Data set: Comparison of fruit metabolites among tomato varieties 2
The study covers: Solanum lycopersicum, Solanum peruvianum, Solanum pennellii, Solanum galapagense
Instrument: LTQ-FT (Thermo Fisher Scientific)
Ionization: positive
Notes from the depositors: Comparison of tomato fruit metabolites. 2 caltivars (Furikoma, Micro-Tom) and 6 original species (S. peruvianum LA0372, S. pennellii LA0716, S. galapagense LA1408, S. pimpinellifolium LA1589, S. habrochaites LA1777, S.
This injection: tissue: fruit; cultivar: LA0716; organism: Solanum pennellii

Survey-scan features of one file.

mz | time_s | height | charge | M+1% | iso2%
235.181 | 2240 | 5.0e5 | - | - | -
345.097 | 2245 | 6.8e5 | 1 | 15 | -
235.181 | 2245 | 5.0e5 | - | - | -
854.478 | 2249 | 1.1e6 | 1 | 43 | 11
837.452 | 2249 | 8.5e5 | 1 | 43 | 10
401.218 | 2251 | 5.7e5 | 1 | 20 | -
436.255 | 2251 | 2.3e5 | 1 | 15 | -
378.036 | 2255 | 6.1e5 | - | - | -
235.181 | 2257 | 5.8e5 | - | - | -
378.035 | 2269 | 6.0e5 | - | - | -
478.293 | 2269 | 5.5e5 | 1 | 22 | -
235.181 | 2273 | 5.8e5 | 1 | 13 | -
415.212 | 2282 | 6.5e5 | 1 | 22 | -
432.239 | 2282 | 2.1e5 | 1 | 26 | -
846.445 | 2282 | 2.0e5 | 1 | 58 | 14
378.036 | 2295 | 5.6e5 | - | - | -
235.181 | 2297 | 5.3e5 | - | - | -
235.181 | 2313 | 5.9e5 | - | - | -
235.181 | 2323 | 5.4e5 | - | - | -
378.035 | 2326 | 6.2e5 | - | - | -
520.340 | 2329 | 1.0e6 | 1 | 25 | 2
235.181 | 2344 | 5.3e5 | - | - | -
378.035 | 2359 | 6.3e5 | - | - | -
457.281 | 2371 | 2.0e5 | 1 | 21 | -
235.181 | 2376 | 6.3e5 | 1 | 13 | -
346.093 | 2377 | 2.9e5 | 1 | 13 | 26
520.340 | 2379 | 1.0e6 | 1 | 26 | 2
235.181 | 2385 | 5.9e5 | - | - | -
378.036 | 2389 | 5.6e5 | - | - | -
454.293 | 2398 | 5.7e5 | 1 | 22 | -
378.035 | 2403 | 6.4e5 | 1 | 15 | -
378.036 | 2409 | 5.7e5 | 1 | 1 | 1
235.181 | 2411 | 5.4e5 | - | - | -
378.035 | 2427 | 6.0e5 | - | - | -
471.296 | 2427 | 2.3e5 | 1 | 21 | -
235.181 | 2459 | 5.6e5 | - | - | -
471.296 | 2465 | 2.5e5 | 1 | 22 | -
668.387 | 2465 | 2.0e5 | 1 | 32 | 8
235.181 | 2468 | 5.9e5 | - | - | -
910.541 | 2472 | 2.7e5 | 1 | 41 | 14
359.113 | 2474 | 2.3e6 | 1 | 1 | 1
360.116 | 2474 | 3.7e5 | 1 | 8 | -
359.109 | 2474 | 2.9e5 | 1 | 23 | 10
235.181 | 2477 | 6.3e5 | - | - | -
235.181 | 2510 | 6.3e5 | - | - | -
378.035 | 2512 | 6.6e5 | - | - | -
910.542 | 2512 | 3.6e5 | 1 | 47 | 12
429.249 | 2512 | 2.5e5 | 1 | 19 | -
893.516 | 2512 | 2.4e5 | 1 | 38 | 10
235.181 | 2524 | 6.2e5 | 1 | 1 | -
378.035 | 2538 | 6.5e5 | - | - | -
235.181 | 2538 | 6.2e5 | 1 | 1 | -
235.181 | 2548 | 6.5e5 | - | - | -
496.341 | 2577 | 6.5e5 | 1 | 22 | 2
235.181 | 2592 | 6.5e5 | 1 | 15 | -
443.265 | 2592 | 2.8e5 | 1 | 18 | -
938.576 | 2594 | 4.4e5 | 1 | 48 | 12
329.102 | 2607 | 1.0e6 | 1 | 17 | -
937.594 | 2614 | 2.6e5 | - | - | -
775.539 | 2616 | 3.9e5 | 1 | 46 | 10
613.485 | 2618 | 4.2e5 | 1 | 41 | 8
376.039 | 2620 | 7.0e5 | 1 | 13 | -
380.033 | 2620 | 1.9e5 | - | - | -
921.552 | 2634 | 2.7e5 | 1 | 35 | 11
457.281 | 2635 | 2.1e6 | 1 | 27 | 2
492.319 | 2635 | 4.9e5 | 1 | 26 | -
387.239 | 2635 | 4.4e5 | 1 | 15 | -
457.274 | 2635 | 2.7e5 | 1 | 24 | -
475.293 | 2635 | 2.6e5 | 1 | 25 | -
235.181 | 2645 | 6.8e5 | - | - | -
235.181 | 2656 | 6.6e5 | - | - | -
457.274 | 2658 | 2.1e5 | 1 | 26 | -
457.280 | 2659 | 1.6e6 | 1 | 27 | 2
492.318 | 2659 | 3.8e5 | 1 | 27 | -
387.239 | 2659 | 3.1e5 | 1 | 15 | -
475.292 | 2659 | 2.5e5 | 1 | 20 | -
235.181 | 2672 | 6.4e5 | 1 | 12 | -
378.036 | 2693 | 7.3e5 | - | - | -
235.181 | 2693 | 6.9e5 | 1 | 15 | -
378.038 | 2698 | 5.4e5 | - | - | -
457.281 | 2699 | 3.5e6 | 1 | 26 | 2
387.239 | 2699 | 8.0e5 | - | - | -
457.274 | 2699 | 5.7e5 | 1 | 18 | -
1083.581 | 2699 | 2.3e5 | 1 | 55 | 16
475.293 | 2701 | 5.3e5 | 1 | 25 | -
235.181 | 2704 | 6.1e5 | - | - | -
987.543 | 2712 | 5.1e5 | 1 | 52 | 11
966.572 | 2712 | 3.2e5 | - | - | -
492.320 | 2712 | 2.6e5 | 1 | 19 | -
913.563 | 2714 | 6.7e5 | 1 | 50 | 12
971.567 | 2714 | 4.5e5 | 1 | 43 | 9
949.545 | 2714 | 2.3e5 | 1 | 50 | 21
966.612 | 2716 | 3.4e6 | 1 | 58 | 18
949.588 | 2716 | 2.6e6 | 1 | 57 | 16
387.241 | 2716 | 1.1e6 | 1 | 18 | -
967.595 | 2718 | 2.2e5 | 1 | 31 | -
387.239 | 2720 | 1.0e6 | - | - | -
376.041 | 2720 | 3.9e5 | 1 | 18 | 83
980.633 | 2720 | 3.8e5 | - | - | -
235.182 | 2720 | 3.8e5 | - | - | -
457.275 | 2720 | 3.3e5 | - | - | -
492.319 | 2724 | 2.1e5 | - | - | -
376.039 | 2731 | 6.0e5 | 1 | 13 | 102
634.457 | 2731 | 4.4e5 | 1 | 32 | 5
235.181 | 2733 | 6.1e5 | 1 | 13 | -
471.298 | 2737 | 4.7e5 | 1 | 23 | -
590.433 | 2737 | 2.7e5 | 1 | 30 | -
457.282 | 2741 | 1.8e6 | 1 | 32 | -
235.181 | 2741 | 4.8e5 | - | - | -
966.616 | 2743 | 3.0e6 | 1 | 58 | 20
387.240 | 2743 | 6.5e5 | 1 | 19 | -
913.568 | 2743 | 4.8e5 | 1 | 46 | 8
971.574 | 2743 | 4.5e5 | 1 | 44 | -
471.301 | 2743 | 2.4e5 | - | - | -
966.572 | 2745 | 2.0e5 | 1 | 60 | 68
949.587 | 2753 | 1.0e7 | 1 | 50 | 15
457.284 | 2753 | 2.6e6 | 1 | 25 | 1
949.563 | 2753 | 1.3e6 | 1 | 56 | 16
387.241 | 2753 | 5.8e5 | - | - | -
949.614 | 2755 | 3.9e5 | 1 | 39 | -
968.637 | 2757 | 3.0e5 | - | - | -
546.408 | 2757 | 2.7e5 | - | - | -
546.402 | 2763 | 3.0e5 | 1 | 25 | -
376.039 | 2765 | 5.9e5 | 1 | 14 | 105
235.181 | 2765 | 5.9e5 | 1 | 15 | -
502.376 | 2765 | 5.1e5 | 1 | 19 | -
609.284 | 2765 | 3.5e5 | - | - | -
458.350 | 2769 | 3.0e5 | 1 | 19 | -
471.298 | 2769 | 2.6e5 | 1 | 13 | -
609.287 | 2771 | 3.6e5 | - | - | -
458.286 | 2775 | 3.2e5 | 1 | 11 | -
966.591 | 2775 | 2.3e5 | 1 | 44 | -
971.574 | 2777 | 3.1e5 | 1 | 38 | -
949.586 | 2779 | 6.0e6 | 1 | 53 | 17
966.617 | 2779 | 1.8e6 | 1 | 54 | 15
457.283 | 2779 | 1.7e6 | 1 | 26 | 2
378.038 | 2779 | 4.2e5 | - | - | -
950.568 | 2779 | 3.7e5 | 1 | 29 | 8
987.548 | 2779 | 2.0e5 | 1 | 54 | -
492.322 | 2782 | 2.1e5 | 1 | 17 | -
472.302 | 2786 | 2.5e5 | - | - | -
980.632 | 2788 | 3.5e5 | 1 | 52 | 12
235.181 | 2790 | 6.3e5 | 1 | 13 | -
376.040 | 2790 | 5.7e5 | 1 | 16 | 109
994.641 | 2802 | 2.9e6 | 1 | 60 | 20
471.297 | 2802 | 2.3e6 | 1 | 24 | 2
977.620 | 2802 | 8.5e5 | 1 | 59 | 17
1015.576 | 2802 | 5.3e5 | 1 | 49 | -
387.240 | 2802 | 5.2e5 | 1 | 16 | -
999.603 | 2802 | 4.3e5 | 1 | 54 | 9
1008.664 | 2802 | 3.8e5 | 1 | 48 | 16
941.599 | 2802 | 3.4e5 | 1 | 50 | 15
506.337 | 2802 | 2.9e5 | 1 | 14 | -
471.290 | 2804 | 2.9e5 | 1 | 16 | -
994.605 | 2804 | 2.1e5 | 1 | 58 | 70
376.040 | 2813 | 5.8e5 | 1 | 15 | 8
387.240 | 2825 | 2.9e5 | - | - | -
471.290 | 2825 | 1.9e5 | - | - | -
994.644 | 2827 | 2.6e6 | 1 | 60 | 19
471.298 | 2827 | 1.6e6 | 1 | 24 | 3
999.605 | 2827 | 4.7e5 | 1 | 49 | 10
1008.666 | 2827 | 3.4e5 | 1 | 50 | -
941.602 | 2827 | 2.4e5 | 1 | 52 | 18
1204.842 | 2827 | 2.2e5 | 1 | 67 | 16
506.338 | 2830 | 2.4e5 | 1 | 13 | -
376.041 | 2832 | 4.2e5 | 1 | 9 | -
978.600 | 2836 | 1.8e5 | 1 | 36 | -
977.618 | 2838 | 4.2e6 | 1 | 57 | 19
472.303 | 2838 | 4.3e5 | - | - | -
387.241 | 2838 | 3.1e5 | 1 | 13 | -
977.572 | 2840 | 1.9e5 | 1 | 85 | 33
235.181 | 2851 | 6.1e5 | 1 | 15 | -
235.181 | 2857 | 6.5e5 | - | - | -
376.040 | 2857 | 5.4e5 | - | - | -
977.577 | 2861 | 2.6e5 | 1 | 43 | 14
977.616 | 2863 | 2.7e6 | 1 | 55 | 19
378.038 | 2863 | 4.4e5 | - | - | -
235.182 | 2863 | 4.1e5 | - | - | -
472.303 | 2863 | 3.4e5 | 1 | 7 | -
376.041 | 2868 | 5.0e5 | - | - | -
1022.670 | 2880 | 4.9e5 | 1 | 58 | 13
485.314 | 2880 | 2.7e5 | 1 | 30 | -
1043.600 | 2882 | 2.0e5 | 1 | 50 | 17
609.285 | 2894 | 5.0e5 | 1 | 35 | 1
716.528 | 2894 | 3.7e5 | 1 | 36 | 7
1043.600 | 2912 | 2.7e5 | 1 | 48 | 17
1022.669 | 2916 | 7.9e5 | 1 | 56 | 16
1005.644 | 2916 | 2.2e5 | 1 | 39 | 9
235.181 | 2927 | 7.3e5 | 1 | 13 | -
485.313 | 2937 | 5.6e5 | 1 | 29 | 3
1005.643 | 2945 | 2.2e5 | 1 | 45 | -
1043.600 | 2945 | 2.0e5 | 1 | 49 | -
1023.673 | 2949 | 3.4e5 | 1 | 27 | 5
485.313 | 2978 | 3.5e5 | - | - | -
1043.604 | 2980 | 3.5e5 | 1 | 47 | 13
1022.671 | 2982 | 1.4e6 | 1 | 59 | 19
378.038 | 2982 | 4.8e5 | - | - | -
1027.634 | 2982 | 2.2e5 | 1 | 56 | 16
1036.693 | 2982 | 2.1e5 | 1 | 54 | 14
609.286 | 2991 | 3.9e5 | - | - | -
235.181 | 2995 | 7.2e5 | 1 | 14 | -
609.283 | 3013 | 4.3e5 | 1 | 33 | -
235.181 | 3014 | 7.1e5 | 1 | 13 | 1
485.313 | 3023 | 4.3e5 | 1 | 31 | -
1022.672 | 3027 | 9.3e5 | 1 | 57 | 19
1005.645 | 3027 | 9.1e5 | 1 | 57 | 19
485.315 | 3027 | 4.9e5 | 1 | 27 | -
499.328 | 3038 | 2.5e5 | 1 | 25 | -
235.181 | 3053 | 7.1e5 | 1 | 14 | -
235.181 | 3082 | 7.1e5 | - | - | -
1050.701 | 3091 | 7.5e5 | 1 | 55 | 15
499.328 | 3091 | 4.0e5 | 1 | 25 | -
235.181 | 3121 | 8.3e5 | 1 | 14 | -
235.181 | 3133 | 6.6e5 | 1 | 16 | -
1050.700 | 3142 | 6.2e5 | 1 | 61 | 20
499.328 | 3142 | 4.3e5 | 1 | 25 | -
1033.676 | 3142 | 3.1e5 | 1 | 64 | 21
1055.659 | 3142 | 1.8e5 | 1 | 57 | 16
235.181 | 3169 | 6.4e5 | - | - | -
235.181 | 3190 | 6.8e5 | - | - | -
235.181 | 3201 | 6.2e5 | 1 | 14 | -
235.181 | 3249 | 5.8e5 | 1 | 15 | -
235.181 | 3252 | 6.5e5 | - | - | -
714.553 | 3286 | 7.2e5 | 1 | 44 | 9
235.181 | 3300 | 8.2e5 | 1 | 11 | -
376.041 | 3300 | 6.3e5 | 1 | 15 | 11
378.036 | 3302 | 1.2e6 | 1 | 12 | 25
810.423 | 3302 | 7.0e5 | - | - | -
540.615 | 3302 | 3.5e5 | 3 | 84 | -
376.039 | 3303 | 1.1e6 | 1 | 9 | 15
310.000 | 3307 | 2.5e5 | - | - | -
235.181 | 3310 | 7.6e5 | - | - | -
308.001 | 3311 | 6.2e5 | 1 | 11 | -
235.181 | 3319 | 3.2e5 | - | - | -
610.291 | 3328 | 3.1e5 | - | - | -
311.995 | 3336 | 2.4e5 | 1 | 10 | 12
609.282 | 3337 | 2.0e6 | 1 | 31 | 6
810.418 | 3337 | 1.2e6 | 2 | 92 | -
308.001 | 3337 | 8.9e5 | 1 | 11 | 92
235.181 | 3337 | 4.1e5 | - | - | -
610.292 | 3347 | 2.9e5 | - | - | -
609.287 | 3356 | 8.5e5 | 1 | 38 | -
310.000 | 3356 | 3.8e5 | - | - | -
609.288 | 3365 | 7.7e5 | - | - | -
235.181 | 3369 | 2.8e5 | - | - | -
610.290 | 3370 | 3.2e5 | - | - | -
811.427 | 3370 | 2.9e5 | - | - | -
235.181 | 3387 | 3.0e5 | - | - | -
609.288 | 3398 | 8.2e5 | 1 | 39 | -
810.930 | 3398 | 5.0e5 | - | - | -
310.000 | 3398 | 4.0e5 | - | - | -
308.003 | 3398 | 3.9e5 | - | - | -
235.181 | 3398 | 2.5e5 | 1 | 10 | -
235.181 | 3403 | 2.5e5 | - | - | -
